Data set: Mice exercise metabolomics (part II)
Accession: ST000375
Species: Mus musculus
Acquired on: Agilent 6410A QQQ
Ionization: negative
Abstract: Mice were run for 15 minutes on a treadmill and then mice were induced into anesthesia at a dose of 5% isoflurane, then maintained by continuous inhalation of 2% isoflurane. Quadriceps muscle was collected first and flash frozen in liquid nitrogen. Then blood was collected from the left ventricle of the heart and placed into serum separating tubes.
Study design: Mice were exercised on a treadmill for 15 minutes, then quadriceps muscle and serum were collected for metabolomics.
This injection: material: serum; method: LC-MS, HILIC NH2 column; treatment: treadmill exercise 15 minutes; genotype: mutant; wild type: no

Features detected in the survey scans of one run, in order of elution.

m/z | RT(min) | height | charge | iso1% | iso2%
119.036 | 28.28 | 2.3e3 | - | - | -
199.810 | 28.28 | 1.0e3 | - | - | -
313.914 | 28.28 | 8.1e2 | - | - | -
330.984 | 28.28 | 7.9e2 | - | - | -
234.928 | 28.30 | 2.5e3 | - | - | -
174.064 | 28.30 | 8.2e2 | - | - | -
214.919 | 28.31 | 1.3e3 | - | - | -
173.960 | 28.33 | 1.4e3 | - | - | -
280.989 | 28.33 | 1.0e3 | - | - | -
265.153 | 28.35 | 2.7e3 | - | - | -
257.824 | 28.35 | 1.1e3 | - | - | -
134.899 | 28.36 | 1.8e3 | - | - | -
193.058 | 28.36 | 1.4e3 | - | - | -
177.045 | 28.36 | 9.5e2 | - | - | -
209.071 | 28.36 | 9.5e2 | - | - | -
330.922 | 28.38 | 1.6e3 | - | - | -
364.893 | 28.38 | 1.6e3 | - | - | -
272.887 | 28.40 | 1.8e3 | 1 | 24 | -
287.915 | 28.40 | 1.6e3 | - | - | -
345.097 | 28.40 | 8.6e2 | - | - | -
250.984 | 28.41 | 9.8e2 | - | - | -
487.285 | 28.41 | 8.8e2 | - | - | -
417.076 | 28.43 | 1.3e3 | 1 | 31 | -
196.907 | 28.43 | 1.0e3 | - | - | -
119.033 | 28.46 | 2.3e3 | - | - | -
263.057 | 28.46 | 1.2e3 | - | - | -
227.206 | 28.48 | 1.8e3 | - | - | -
174.960 | 28.48 | 1.3e3 | - | - | -
162.843 | 28.48 | 8.9e2 | - | - | -
230.990 | 28.48 | 8.0e2 | - | - | -
327.019 | 28.50 | 8.0e2 | - | - | -
325.024 | 28.51 | 1.8e3 | - | - | -
724.488 | 28.51 | 1.5e3 | - | - | -
119.035 | 28.55 | 2.8e3 | - | - | -
396.869 | 28.55 | 8.8e2 | - | - | -
209.939 | 28.56 | 1.7e3 | - | - | -
726.505 | 28.56 | 1.1e3 | 1 | 31 | -
880.018 | 28.56 | 8.3e2 | - | - | -
209.074 | 28.58 | 1.0e3 | - | - | -
299.822 | 28.58 | 8.0e2 | - | - | -
235.184 | 28.60 | 1.2e3 | - | - | -
330.977 | 28.60 | 9.1e2 | - | - | -
59.016 | 28.60 | 8.1e2 | - | - | -
248.977 | 28.61 | 3.6e3 | - | - | -
157.128 | 28.61 | 2.4e3 | - | - | -
171.143 | 28.61 | 1.8e3 | - | - | -
177.045 | 28.61 | 1.2e3 | - | - | -
199.175 | 28.61 | 1.1e3 | - | - | -
115.078 | 28.61 | 1.0e3 | - | - | -
121.032 | 28.61 | 8.7e2 | - | - | -
329.100 | 28.61 | 8.7e2 | - | - | -
194.911 | 28.63 | 3.3e3 | - | - | -
195.038 | 28.63 | 9.6e2 | - | - | -
174.957 | 28.65 | 1.4e3 | - | - | -
271.162 | 28.65 | 1.0e3 | - | - | -
174.065 | 28.65 | 9.1e2 | - | - | -
261.062 | 28.66 | 2.6e3 | - | - | -
208.078 | 28.66 | 1.7e3 | - | - | -
345.091 | 28.66 | 7.8e2 | - | - | -
234.925 | 28.68 | 2.2e3 | - | - | -
263.058 | 28.68 | 1.1e3 | - | - | -
136.940 | 28.70 | 1.8e3 | - | - | -
209.943 | 28.70 | 1.6e3 | - | - | -
59.018 | 28.70 | 8.8e2 | - | - | -
176.050 | 28.71 | 2.3e3 | - | - | -
195.818 | 28.71 | 1.5e3 | - | - | -
259.925 | 28.73 | 8.1e2 | - | - | -
325.029 | 28.75 | 1.6e3 | - | - | -
337.907 | 28.75 | 9.4e2 | - | - | -
256.245 | 28.76 | 1.2e3 | - | - | -
289.914 | 28.76 | 7.8e2 | - | - | -
724.990 | 28.78 | 1.4e3 | - | - | -
341.034 | 28.78 | 7.9e2 | - | - | -
288.919 | 28.80 | 3.3e3 | - | - | -
272.892 | 28.80 | 1.6e3 | - | - | -
364.896 | 28.80 | 1.3e3 | - | - | -
417.081 | 28.80 | 1.1e3 | - | - | -
257.936 | 28.80 | 7.9e2 | - | - | -
193.057 | 28.81 | 1.1e3 | - | - | -
196.911 | 28.83 | 9.0e2 | - | - | -
285.108 | 28.85 | 2.3e3 | - | - | -
339.044 | 28.85 | 1.0e3 | - | - | -
257.826 | 28.85 | 8.0e2 | - | - | -
194.910 | 28.86 | 3.6e3 | - | - | -
227.207 | 28.88 | 1.9e3 | - | - | -
292.895 | 28.88 | 1.4e3 | - | - | -
176.049 | 28.90 | 2.4e3 | - | - | -
59.018 | 28.90 | 1.2e3 | - | - | -
195.814 | 28.91 | 1.3e3 | - | - | -
274.054 | 28.91 | 1.1e3 | - | - | -
325.024 | 28.93 | 1.6e3 | - | - | -
366.892 | 28.93 | 8.7e2 | - | - | -
272.886 | 28.95 | 1.8e3 | - | - | -
417.076 | 28.95 | 1.4e3 | - | - | -
174.960 | 28.95 | 1.3e3 | - | - | -
263.062 | 28.95 | 1.2e3 | - | - | -
257.928 | 28.95 | 8.7e2 | - | - | -
194.913 | 28.96 | 3.1e3 | - | - | -
312.912 | 28.96 | 2.1e3 | - | - | -
196.907 | 28.96 | 1.1e3 | - | - | -
314.909 | 28.96 | 1.0e3 | - | - | -
115.081 | 28.98 | 1.3e3 | - | - | -
713.495 | 29.00 | 9.9e2 | - | - | -
129.097 | 29.00 | 8.7e2 | - | - | -
345.093 | 29.00 | 8.3e2 | - | - | -
136.943 | 29.01 | 1.5e3 | - | - | -
199.177 | 29.01 | 1.3e3 | - | - | -
230.994 | 29.01 | 8.4e2 | - | - | -
234.927 | 29.03 | 2.3e3 | - | - | -
280.990 | 29.03 | 1.1e3 | - | - | -
310.907 | 29.03 | 1.1e3 | - | - | -
265.154 | 29.05 | 2.7e3 | - | - | -
233.927 | 29.05 | 2.2e3 | - | - | -
143.111 | 29.05 | 1.4e3 | - | - | -
199.174 | 29.05 | 1.2e3 | - | - | -
272.891 | 29.06 | 1.8e3 | - | - | -
330.925 | 29.06 | 1.5e3 | - | - | -
248.050 | 29.06 | 1.5e3 | - | - | -
235.184 | 29.06 | 1.4e3 | - | - | -
712.487 | 29.06 | 9.6e2 | - | - | -
274.059 | 29.08 | 9.2e2 | - | - | -
332.919 | 29.08 | 8.3e2 | - | - | -
124.011 | 29.10 | 1.1e3 | - | - | -
327.020 | 29.18 | 8.3e2 | - | - | -
271.088 | 29.18 | 8.2e2 | - | - | -
285.103 | 29.20 | 2.8e3 | - | - | -
208.076 | 29.20 | 2.0e3 | - | - | -
199.808 | 29.20 | 8.8e2 | - | - | -
329.098 | 29.21 | 8.9e2 | - | - | -
255.828 | 29.21 | 7.9e2 | - | - | -
724.988 | 29.23 | 1.3e3 | - | - | -
234.010 | 29.23 | 8.6e2 | - | - | -
744.956 | 29.25 | 1.1e3 | - | - | -
173.964 | 29.25 | 8.2e2 | - | - | -
174.063 | 29.25 | 8.0e2 | - | - | -
394.981 | 29.25 | 7.9e2 | - | - | -
195.813 | 29.26 | 1.2e3 | - | - | -
174.957 | 29.26 | 1.2e3 | - | - | -
806.990 | 29.26 | 7.9e2 | - | - | -
227.203 | 29.28 | 1.8e3 | - | - | -
199.174 | 29.28 | 1.1e3 | - | - | -
214.917 | 29.28 | 9.4e2 | - | - | -
124.013 | 29.31 | 1.0e3 | - | - | -
271.164 | 29.31 | 9.7e2 | - | - | -
173.961 | 29.33 | 1.3e3 | - | - | -
136.941 | 29.35 | 1.4e3 | - | - | -
738.502 | 29.35 | 9.6e2 | 2 | 82 | -
209.076 | 29.35 | 9.2e2 | - | - | -
241.222 | 29.35 | 9.2e2 | - | - | -
287.918 | 29.36 | 1.2e3 | - | - | -
274.057 | 29.36 | 1.2e3 | - | - | -
257.930 | 29.36 | 8.1e2 | - | - | -
157.126 | 29.38 | 2.8e3 | - | - | -
725.999 | 29.38 | 1.6e3 | - | - | -
272.891 | 29.38 | 1.5e3 | - | - | -
134.899 | 29.40 | 2.0e3 | - | - | -
330.923 | 29.40 | 1.4e3 | - | - | -
265.152 | 29.43 | 3.2e3 | 1 | 17 | -
143.112 | 29.45 | 1.5e3 | - | - | -
230.991 | 29.45 | 8.3e2 | - | - | -
312.912 | 29.46 | 2.1e3 | - | - | -
725.495 | 29.46 | 2.0e3 | - | - | -
366.891 | 29.48 | 8.0e2 | - | - | -
341.037 | 29.48 | 8.0e2 | - | - | -
177.046 | 29.50 | 1.3e3 | - | - | -
199.812 | 29.51 | 1.0e3 | - | - | -
330.979 | 29.51 | 1.0e3 | - | - | -
235.186 | 29.55 | 1.2e3 | - | - | -
248.046 | 29.56 | 1.3e3 | - | - | -
725.998 | 29.58 | 1.4e3 | - | - | -
124.010 | 29.58 | 1.1e3 | - | - | -
265.151 | 29.60 | 3.0e3 | - | - | -
261.059 | 29.60 | 2.8e3 | - | - | -
171.141 | 29.60 | 1.8e3 | - | - | -
364.896 | 29.60 | 1.0e3 | - | - | -
283.268 | 29.61 | 3.1e3 | - | - | -
157.130 | 29.61 | 2.3e3 | - | - | -
330.976 | 29.61 | 8.9e2 | - | - | -
154.950 | 29.63 | 3.7e3 | - | - | -
726.501 | 29.63 | 1.3e3 | - | - | -
59.018 | 29.63 | 1.0e3 | - | - | -
195.036 | 29.63 | 1.0e3 | - | - | -
327.021 | 29.63 | 8.5e2 | - | - | -
241.218 | 29.63 | 8.2e2 | - | - | -
208.074 | 29.65 | 1.6e3 | - | - | -
339.036 | 29.65 | 1.2e3 | - | - | -
287.918 | 29.65 | 1.0e3 | - | - | -
171.146 | 29.66 | 1.6e3 | - | - | -
195.816 | 29.66 | 1.6e3 | - | - | -
274.058 | 29.66 | 1.1e3 | - | - | -
271.165 | 29.66 | 1.1e3 | - | - | -
193.058 | 29.68 | 1.9e3 | - | - | -
261.061 | 29.70 | 2.7e3 | - | - | -
272.890 | 29.70 | 1.5e3 | - | - | -
738.497 | 29.70 | 1.0e3 | - | - | -
121.034 | 29.70 | 1.0e3 | - | - | -
233.927 | 29.76 | 2.0e3 | - | - | -
199.173 | 29.76 | 1.3e3 | - | - | -
312.908 | 29.78 | 2.1e3 | - | - | -
263.058 | 29.78 | 1.3e3 | - | - | -
